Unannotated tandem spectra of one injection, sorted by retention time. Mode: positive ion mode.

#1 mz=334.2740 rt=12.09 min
big peaks [>25%]: 278.243	119.089	223.148	264.173	191.087	163.059	161.138	235.080	249.132	302.126	166.131	135.122	238.072	158.119	328.984	109.098	122.060	153.065	155.125	189.167	208.104. mid-size peaks [5-25%]: 140.108	196.178	179.073	219.107	277.150	81.073	192.100.

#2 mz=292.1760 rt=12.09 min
big peaks [>25%]: 250.156	235.130	221.118	249.161	235.139	249.150	234.128	222.128	277.098	263.176	117.067	207.108. mid-size peaks [5-25%]: 278.107	262.162	236.143	236.064	265.191	234.142	208.110	55.054	193.087	91.054	236.107	277.189	183.119	248.144	259.156	107.048.

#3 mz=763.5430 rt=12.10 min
big peaks [>25%]: 541.467. mid-size peaks [5-25%]: 763.535	540.456	542.476	728.482	540.472. small peaks [<5%]: 703.522	741.825	579.560	717.436	704.498	117.091	603.357	200.142	427.409	506.025	178.129	403.117	498.503	420.216	464.379	541.634	611.378	225.138	359.989	523.474	676.206	701.463.

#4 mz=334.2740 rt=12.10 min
big peaks [>25%]: 201.169	152.041	234.100	130.076	291.211	81.072	279.205	116.059	247.158	272.738	119.093	165.158	207.019	135.123	152.112	147.116	149.055	292.210	176.069	250.213	121.097	133.103	134.020	149.041	204.176	209.115	229.157	232.218.

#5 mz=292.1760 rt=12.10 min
big peaks [>25%]: 277.088	249.160	264.188	249.149	208.109	292.173	220.108	234.129	208.116	250.150	233.048	93.078	248.159	235.134	274.158	207.107	236.142	277.194	206.101	221.129	237.129	152.105	222.137	249.079	91.053	121.105	223.111. mid-size peaks [5-25%]: 286.697.

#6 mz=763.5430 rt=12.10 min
big peaks [>25%]: 541.468	540.466. mid-size peaks [5-25%]: 703.525	542.453	542.482	540.442	602.504	117.088	583.500. small peaks [<5%]: 600.116	613.884	343.105	156.105	542.207	540.977	313.268	400.306	641.768	233.174	720.470	169.069	591.380	702.503	322.208	478.779	522.444	731.496	738.667.

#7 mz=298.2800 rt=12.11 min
big peaks [>25%]: 184.110	197.122	69.076	199.149	200.142	198.132	186.123	213.149	257.269	255.199	280.300	294.352	130.117	185.134	88.079	240.146	142.083	102.096	142.076	156.083	158.154	185.122	174.134	224.800	250.193	254.199	106.074	116.112.

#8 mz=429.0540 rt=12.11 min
big peaks [>25%]: 388.266	411.347	154.129	241.209	273.225	388.295	229.204	83.087	389.275	412.363	80.948	371.942	97.101	389.292	123.084	323.186	188.163	209.102	368.111	149.139	171.118	411.376	412.092	147.065	285.223. mid-size peaks [5-25%]: 393.362	119.082	127.043.

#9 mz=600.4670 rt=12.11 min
big peaks [>25%]: 541.470	540.462	133.089	207.072	229.056. mid-size peaks [5-25%]: 450.244	336.152	250.186	401.232	368.057	469.310	269.138	258.158	185.112	384.272	509.353	205.070	318.287	495.330	541.898	560.286	138.084	174.063	261.229	371.218	378.714	590.101	151.054.

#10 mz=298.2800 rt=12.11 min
big peaks [>25%]: 171.106	184.119	227.165	129.071	95.090	185.119. mid-size peaks [5-25%]: 255.206	102.090	159.109	95.083	93.071	116.108	271.234	185.147	242.186	256.085	282.287	214.153	292.702	69.071	89.061	225.150	256.117	268.206	117.106	199.151	213.156	71.075.

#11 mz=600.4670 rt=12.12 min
big peaks [>25%]: 540.473	541.471	571.330	448.206	264.178	389.196	117.092	355.164	543.349	177.130. mid-size peaks [5-25%]: 371.232	247.128	556.750	485.291	456.128	349.231	243.107	178.114	293.033	426.393	502.147	133.084	280.097	505.442	558.356	263.082	391.229	459.416.

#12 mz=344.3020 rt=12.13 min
big peaks [>25%]: 344.298. mid-size peaks [5-25%]: 88.024	106.080	246.231	147.121. small peaks [<5%]: 227.182	271.238	137.047	258.195	327.071	216.178	96.094	244.204	337.843	97.098	211.147	261.172	161.118	176.096	94.077	132.084	215.090	216.188	230.092	299.260	316.090	327.233	255.204.

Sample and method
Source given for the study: cover crops
Preparation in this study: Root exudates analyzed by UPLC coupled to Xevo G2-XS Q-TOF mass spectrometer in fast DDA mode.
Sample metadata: material: root exudate
Data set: CoverCrop RootExudates LCMS/MS DDA
Tags: cover crops
